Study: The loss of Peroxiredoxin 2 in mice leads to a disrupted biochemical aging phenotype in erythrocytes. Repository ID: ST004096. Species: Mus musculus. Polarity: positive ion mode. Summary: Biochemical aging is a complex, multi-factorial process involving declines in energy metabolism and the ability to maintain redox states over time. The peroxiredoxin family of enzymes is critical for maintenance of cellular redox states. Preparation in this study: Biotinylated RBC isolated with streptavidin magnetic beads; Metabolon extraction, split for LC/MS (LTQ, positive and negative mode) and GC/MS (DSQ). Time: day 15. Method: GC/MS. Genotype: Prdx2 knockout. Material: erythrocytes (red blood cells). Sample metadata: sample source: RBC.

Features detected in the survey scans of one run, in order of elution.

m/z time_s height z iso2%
306.7 371 1.1e5 - -
84.2 371 1.0e5 - -
96.0 371 9.4e4 - -
109.0 371 9.1e4 - -
229.1 371 9.0e4 - -
237.0 371 8.8e4 - -
144.4 371 8.6e4 - -
201.9 371 8.0e4 - -
64.1 371 8.0e4 - -
83.2 371 7.8e4 - -
97.0 371 7.7e4 - -
54.2 371 7.6e4 - -
200.9 371 6.9e4 - -
108.0 371 6.6e4 - -
265.3 371 6.5e4 - -
276.7 371 6.1e4 - -
81.2 371 5.8e4 - -
254.2 372 2.7e5 - -
308.5 372 2.1e5 - -
219.9 372 1.9e5 - -
101.2 372 1.8e5 - -
187.8 372 1.8e5 - -
129.7 372 1.7e5 - -
66.1 372 1.7e5 - -
252.5 372 1.6e5 - -
112.6 372 1.1e5 - -
67.1 372 1.0e5 - -
96.3 372 9.3e4 - -
265.1 372 8.4e4 - -
127.4 372 7.4e4 - -
277.5 372 6.7e4 - -
217.3 372 6.7e4 - -
99.0 372 6.6e4 - -
305.7 372 5.8e4 - -
238.6 372 8.9e4 - -
52.3 372 8.2e4 - -
218.1 372 8.1e4 - -
68.2 372 7.6e4 - -
159.0 372 6.9e4 - -
50.4 372 5.9e4 - -
